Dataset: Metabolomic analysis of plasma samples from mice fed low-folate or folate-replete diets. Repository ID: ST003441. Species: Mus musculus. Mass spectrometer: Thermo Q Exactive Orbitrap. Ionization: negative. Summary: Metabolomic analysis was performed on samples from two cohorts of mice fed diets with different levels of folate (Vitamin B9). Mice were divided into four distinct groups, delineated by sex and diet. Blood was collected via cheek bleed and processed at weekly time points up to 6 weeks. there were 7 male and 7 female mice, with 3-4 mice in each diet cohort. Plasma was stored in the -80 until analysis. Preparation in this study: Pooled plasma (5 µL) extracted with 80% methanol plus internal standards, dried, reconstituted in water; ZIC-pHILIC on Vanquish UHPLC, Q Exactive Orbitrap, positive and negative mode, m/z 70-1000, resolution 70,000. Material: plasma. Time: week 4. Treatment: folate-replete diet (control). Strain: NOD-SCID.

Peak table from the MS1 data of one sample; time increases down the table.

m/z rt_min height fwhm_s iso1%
390.901 10.89 5.0e4 8 -
563.283 10.89 5.0e4 13 -
136.992 10.89 4.8e4 21 -
137.941 10.89 4.5e4 8 -
172.993 10.89 3.4e4 13 -
654.765 10.89 3.3e4 18 -
203.835 10.91 4.2e5 105 -
115.004 10.91 3.5e5 4 -
512.823 10.91 3.3e5 11 8
163.025 10.91 1.4e5 20 -
221.061 10.91 1.2e5 13 -
532.843 10.91 9.0e4 13 -
196.895 10.91 8.9e4 15 -
330.880 10.91 8.1e4 19 -
458.854 10.91 7.1e4 14 -
296.895 10.91 4.8e4 20 -
438.854 10.91 4.5e4 20 -
178.885 10.91 4.2e4 12 -
432.857 10.91 4.1e4 11 -
239.060 10.91 4.0e4 126 -
510.861 10.91 3.9e4 13 -
610.803 10.91 3.6e4 11 -
632.784 10.91 3.4e4 12 -
534.780 10.91 3.3e4 6 -
179.057 10.93 3.0e5 11 -
434.865 10.93 1.8e5 19 -
378.888 10.93 7.0e4 17 -
552.803 10.93 5.0e4 15 -
450.839 10.93 4.3e4 15 -
556.788 10.93 3.6e4 17 -
413.871 10.93 3.4e4 12 -
168.991 10.95 1.2e5 11 -
197.013 10.95 9.0e4 20 -
98.974 10.95 8.6e4 17 -
406.035 10.95 5.5e4 21 -
467.092 10.95 5.3e4 13 -
532.827 10.95 4.4e4 18 -
510.845 10.95 4.3e4 11 -
167.002 10.95 3.5e4 14 -
105.019 10.97 2.0e5 26 -
518.820 10.97 5.2e4 17 -
199.000 10.97 3.7e4 137 -
321.064 10.97 3.5e4 8 -
96.995 10.97 3.5e4 21 -
238.977 10.99 1.5e5 11 -
133.009 10.99 1.3e5 7 -
116.935 10.99 1.1e5 335 -
132.973 10.99 6.6e4 13 -
136.962 10.99 5.5e4 73 -
352.862 10.99 4.3e4 28 -
340.877 10.99 4.2e4 33 -
436.866 10.99 3.8e4 27 -
71.014 11.01 1.5e5 13 -
272.948 11.01 1.3e5 13 -
275.022 11.01 1.1e5 8 -
237.981 11.01 5.0e4 9 -
318.877 11.01 4.6e4 38 -
574.800 11.01 4.1e4 19 -
540.802 11.01 3.6e4 15 -
254.937 11.03 1.3e5 13 -
394.932 11.03 8.2e4 12 -
252.974 11.03 6.7e4 8 -
189.004 11.03 6.5e4 11 -
96.974 11.03 5.0e4 7 -
72.993 11.03 4.6e4 11 -
230.992 11.03 4.6e4 11 -
386.970 11.03 4.1e4 7 -
221.947 11.03 3.5e4 15 -
274.026 11.03 3.5e4 6 -
576.763 11.03 3.5e4 14 -
418.855 11.03 3.3e4 25 -
480.832 11.03 3.3e4 44 -
401.071 11.03 3.3e4 9 -
314.894 11.05 5.9e4 9 -
456.847 11.05 5.4e4 34 -
525.994 11.05 3.4e4 30 -
316.955 11.06 2.5e5 13 -
116.007 11.06 7.9e4 11 -
280.910 11.06 7.1e4 33 -
315.958 11.06 6.5e4 14 32
230.913 11.06 4.8e4 12 -
105.936 11.08 2.8e5 127 -
133.010 11.08 1.4e5 12 -
133.054 11.08 6.0e4 14 -
200.987 11.08 4.2e4 15 -
416.829 11.08 3.9e4 35 -
216.136 11.08 3.5e4 18 -
314.966 11.10 4.5e5 14 12
236.988 11.10 4.0e5 18 -
392.943 11.10 1.3e5 13 17
235.992 11.10 1.1e5 18 -
313.970 11.10 1.1e5 13 -
133.021 11.10 7.8e4 14 -
428.017 11.10 4.5e4 39 -
372.972 11.10 3.8e4 24 -
107.934 11.12 1.7e5 203 -
118.952 11.12 1.3e5 59 -
316.877 11.12 7.7e4 18 -
396.855 11.12 7.7e4 40 -
314.113 11.12 4.3e4 9 -
346.126 11.12 4.3e4 12 -
278.921 11.12 3.9e4 50 -
299.094 11.12 3.7e4 12 -
98.398 11.12 3.6e4 5 -
424.050 11.14 1.6e5 15 19
276.896 11.14 1.4e5 46 -
136.950 11.14 1.3e5 64 -
220.900 11.14 7.6e4 46 -
216.917 11.14 7.0e4 40 -
331.902 11.14 6.1e4 28 -
175.947 11.16 9.8e4 47 -
200.944 11.16 6.5e4 53 -
356.899 11.16 5.8e4 41 -
450.837 11.16 5.1e4 11 -
185.155 11.16 4.5e4 37 -
176.952 11.16 3.4e4 30 -
316.888 11.16 3.3e4 38 -
335.158 11.18 9.5e4 12 -
236.911 11.18 8.3e4 28 -
294.906 11.18 5.0e4 35 -
295.881 11.18 3.8e4 22 -
332.899 11.18 3.7e4 26 -
408.880 11.20 1.3e5 27 20
338.888 11.20 1.1e5 38 -
253.924 11.20 1.0e5 28 -
260.910 11.20 8.9e4 64 -
258.992 11.20 8.2e4 15 -
405.129 11.20 6.3e4 11 -
293.136 11.20 6.1e4 12 -
238.911 11.20 4.9e4 41 -
416.866 11.20 4.3e4 19 -
468.847 11.20 4.2e4 27 -
307.152 11.22 2.7e5 11 13
294.881 11.22 2.4e5 27 -
390.869 11.22 2.2e5 26 22
194.906 11.22 6.7e4 43 -
230.997 11.22 4.9e4 15 -
330.902 11.24 3.7e5 27 -
372.859 11.24 1.7e5 27 21
235.914 11.24 1.4e5 30 17
421.067 11.24 1.2e5 20 -
348.913 11.24 7.4e4 26 -
187.109 11.24 6.6e4 12 -
426.891 11.24 5.7e4 22 -
176.944 11.24 5.4e4 13 -
486.857 11.24 4.2e4 18 -
274.907 11.24 3.5e4 62 -
313.891 11.26 1.4e5 28 -
314.889 11.26 6.0e4 25 -
439.097 11.26 5.3e4 11 -
152.927 11.26 5.0e4 75 -
158.944 11.28 9.0e4 70 -
232.131 11.28 8.0e4 15 -
217.036 11.28 5.3e4 13 -
98.398 11.28 3.6e4 13 -
261.008 11.30 1.3e5 14 -
203.104 11.30 1.1e5 9 -
229.047 11.30 7.3e4 18 -
261.026 11.30 4.2e4 12 -
192.920 11.30 4.0e4 66 -
316.982 11.30 3.3e4 15 -
289.116 11.32 7.2e4 9 -
328.938 11.32 6.1e4 12 -
260.893 11.32 5.2e4 41 -
219.172 11.32 3.8e4 74 -
388.967 11.34 2.3e5 13 13
466.944 11.34 9.5e4 12 -
239.004 11.34 6.9e4 13 -
387.970 11.34 5.8e4 14 -
152.987 11.36 1.8e5 11 -
310.989 11.36 1.2e5 13 -
214.940 11.36 4.4e4 58 -
228.997 11.38 7.1e4 12 -
317.100 11.38 6.7e4 9 -
254.921 11.38 6.2e4 30 -
403.148 11.40 1.1e5 9 -
380.870 11.40 4.4e4 37 -
356.100 11.40 4.2e4 11 -
360.870 11.40 3.7e4 62 -
270.935 11.40 3.4e4 33 -
182.997 11.42 8.8e4 13 -
289.105 11.42 6.1e4 11 -
201.136 11.44 1.3e5 15 -
189.052 11.44 1.2e5 12 -
225.008 11.44 6.9e4 12 -
176.020 11.44 6.4e4 11 -
104.035 11.44 3.9e4 13 -
196.929 11.46 9.9e4 74 -
219.136 11.46 6.1e4 11 -
241.980 11.46 5.1e4 11 -
286.912 11.46 5.1e4 61 -
298.878 11.46 4.3e4 33 -
211.098 11.46 3.8e4 78 -
271.991 11.46 3.6e4 12 -
332.111 11.48 4.6e4 7 -
259.023 11.50 1.9e5 11 -
238.109 11.50 1.1e5 134 -
858.528 11.50 3.8e4 69 -
208.935 11.52 1.2e5 62 -
286.014 11.52 5.7e4 51 -
132.030 11.52 5.1e4 13 -
175.036 11.52 4.5e4 9 -
215.057 11.52 4.0e4 32 -
246.062 11.54 5.9e4 11 -
98.398 11.54 4.8e4 26 -
545.042 11.54 4.6e4 12 -
304.062 11.54 4.3e4 12 -
485.995 11.54 4.2e4 9 -
431.084 11.54 3.5e4 11 -
447.064 11.56 1.9e5 12 17
432.093 11.56 1.5e5 12 11
523.058 11.56 6.2e4 11 -
450.067 11.56 5.7e4 13 -
303.084 11.58 1.8e5 11 -
857.525 11.58 6.4e4 71 -
469.046 11.58 5.8e4 11 -
554.138 11.58 3.5e4 11 -
285.073 11.60 9.1e4 11 -
184.986 11.60 9.0e4 23 -
203.057 11.60 4.6e4 23 -
381.204 11.62 4.8e4 64 -
293.892 11.62 4.0e4 50 -
275.089 11.64 3.0e5 10 11
390.042 11.64 6.1e4 12 -
372.119 11.64 5.7e4 10 -
210.932 11.64 5.3e4 63 -
324.130 11.64 4.0e4 12 -
339.034 11.64 3.5e4 8 -
302.148 11.66 3.4e5 11 13
90.019 11.66 7.3e4 20 -
861.557 11.66 5.7e4 66 -
372.067 11.66 5.4e4 13 -
296.123 11.68 8.5e4 12 -
883.539 11.68 3.9e4 38 52
394.101 11.68 3.7e4 12 -
888.571 11.70 8.1e4 70 -
209.031 11.74 5.9e4 14 -
351.058 11.76 2.6e5 12 15
271.058 11.76 3.6e4 10 -
118.999 11.78 6.2e4 13 -
289.068 11.78 4.8e4 11 -
396.867 11.78 3.5e4 26 -
252.983 11.79 3.4e5 11 -
330.961 11.79 1.6e5 11 -
408.938 11.79 5.3e4 7 -
170.992 11.79 4.2e4 10 -
235.122 11.79 3.7e4 59 -
143.108 11.81 2.9e5 49 -
260.125 11.81 1.5e5 12 -
251.987 11.81 9.3e4 12 -
259.023 11.81 7.3e4 10 -
329.965 11.81 4.0e4 10 -
146.046 11.85 1.0e5 11 -
256.896 11.85 4.2e4 71 -
298.914 11.87 5.9e4 39 -
220.937 11.87 4.3e4 52 -
96.977 11.89 1.4e5 79 -
140.966 11.89 4.1e4 56 -
162.960 11.91 8.9e4 35 -
186.000 11.93 4.2e4 11 -
822.582 11.93 3.3e4 75 -
151.040 11.95 1.4e5 39 11
176.942 11.95 7.9e4 68 -
180.959 11.95 6.4e4 33 -
224.916 11.95 6.1e4 63 -
79.957 11.95 4.8e4 10 -
199.960 11.95 4.1e4 8 -
205.036 11.97 2.0e5 13 8
258.921 11.97 1.6e5 64 -
145.099 11.97 4.9e4 20 -
197.958 11.97 4.5e4 65 -
252.979 11.97 4.1e4 8 -
187.025 11.97 3.4e4 10 -
846.594 11.99 3.0e5 257 -
136.008 11.99 1.2e5 14 -
205.973 11.99 9.7e4 14 -
200.969 11.99 7.3e4 14 -
238.128 11.99 6.1e4 65 -
112.937 11.99 5.0e4 15 -
134.961 11.99 4.7e4 52 -
140.979 11.99 4.5e4 36 -
233.925 11.99 4.3e4 49 -
125.025 11.99 3.5e4 36 -
320.896 11.99 3.4e4 38 -
168.982 12.01 9.1e4 10 -
221.952 12.01 9.0e4 13 -
122.968 12.01 7.2e4 35 -
236.106 12.01 5.9e4 75 -
257.925 12.01 4.7e4 58 -
234.922 12.01 3.4e4 31 -
308.073 12.03 1.5e5 12 -
236.024 12.03 6.3e4 10 -
236.922 12.03 3.7e4 58 -
335.903 12.03 3.3e4 55 -
639.138 12.05 8.3e4 12 -
614.152 12.05 7.9e4 11 33
633.131 12.05 5.7e4 11 -
313.005 12.05 4.4e4 19 -
611.148 12.07 2.9e5 12 24
305.069 12.07 8.5e4 12 -
155.947 12.07 6.8e4 44 -
228.932 12.07 3.5e4 37 -
328.926 12.07 3.3e4 42 -
237.125 12.09 3.8e5 78 -
276.932 12.09 7.2e4 39 -
406.903 12.09 4.1e4 23 -
204.914 12.09 3.8e4 32 -
116.929 12.09 3.5e4 74 -
336.899 12.11 1.3e5 59 -
188.940 12.11 4.8e4 36 -
763.567 12.11 4.8e4 83 -
221.155 12.11 4.5e4 79 -
116.960 12.11 4.3e4 53 -
292.892 12.13 1.8e5 51 -
156.944 12.13 7.1e4 38 -
206.047 12.13 4.4e4 43 -
189.041 12.13 3.5e4 20 -
232.925 12.15 2.8e5 51 -
78.959 12.15 1.8e5 13 -
174.955 12.15 8.6e4 51 -
134.973 12.15 4.9e4 39 -
210.973 12.17 1.8e5 10 -
173.958 12.17 1.4e5 51 -
310.903 12.17 1.0e5 51 24
340.931 12.17 9.8e4 8 -
366.928 12.17 9.7e4 10 -
262.954 12.17 6.8e4 8 -
194.940 12.17 6.3e4 39 -
209.976 12.17 4.3e4 10 -
280.903 12.17 3.7e4 33 -
288.950 12.19 3.6e5 10 -
287.954 12.19 7.7e4 10 -
270.939 12.19 7.2e4 10 -
554.125 12.19 5.0e4 14 -
348.917 12.19 3.6e4 10 -
94.982 12.21 7.3e4 11 -
247.058 12.21 5.5e4 6 -
373.040 12.21 4.1e4 5 -
238.901 12.23 4.5e4 5 -
348.904 12.25 2.5e5 5 -
270.926 12.25 2.0e5 5 -
218.945 12.25 1.4e5 7 -
158.935 12.25 1.3e5 7 -
216.919 12.25 9.7e4 6 -
356.889 12.25 6.9e4 7 -
260.874 12.25 6.4e4 5 -
374.900 12.25 6.3e4 5 -
336.869 12.25 5.8e4 6 -
229.003 12.25 4.0e4 6 -
254.866 12.25 3.5e4 5 -
330.893 12.27 1.7e5 8 16
254.912 12.27 1.4e5 8 -
238.892 12.27 1.3e5 5 -
253.915 12.27 1.3e5 7 -
136.940 12.27 1.2e5 6 -
449.025 12.27 1.0e5 5 -
238.880 12.27 8.0e4 14 -
278.912 12.27 4.9e4 14 -
196.867 12.29 2.5e5 191 -
216.898 12.29 1.1e5 14 -
175.937 12.29 9.2e4 12 -
134.916 12.29 7.3e4 15 -
264.161 12.29 6.4e4 40 -
169.124 12.29 3.7e4 31 -
143.108 12.31 3.4e5 32 -
456.809 12.31 2.4e5 13 -
308.049 12.31 1.8e5 18 -
847.597 12.31 1.7e5 241 53
176.934 12.31 1.2e5 11 -
871.596 12.31 1.1e5 104 -
96.955 12.31 8.6e4 11 -
236.893 12.31 5.8e4 8 -
547.947 12.31 4.4e4 11 -
96.949 12.31 3.7e4 7 -
198.928 12.31 3.4e4 9 -
96.963 12.33 2.3e5 9 -
330.843 12.33 2.1e5 12 -
314.877 12.33 2.0e5 11 -
134.865 12.33 1.7e5 15 -
96.936 12.33 1.2e5 9 -
338.855 12.33 1.2e5 12 -
96.986 12.33 9.7e4 11 -
434.826 12.33 6.4e4 12 -
217.909 12.33 5.8e4 13 -
458.804 12.33 4.7e4 7 -
155.108 12.33 4.7e4 25 -
882.559 12.33 4.1e4 13 -
195.927 12.35 4.1e5 9 -
176.917 12.35 3.7e5 9 -
132.868 12.35 3.4e5 16 -
97.960 12.35 3.0e5 11 -
80.965 12.35 2.6e5 152 -
254.895 12.35 2.4e5 9 -
96.985 12.35 1.7e5 8 -
406.016 12.35 1.2e5 12 -
276.877 12.35 1.1e5 9 -
136.863 12.35 1.0e5 13 -
79.957 12.35 9.6e4 12 -
254.904 12.35 8.4e4 13 -
156.927 12.35 7.8e4 9 -
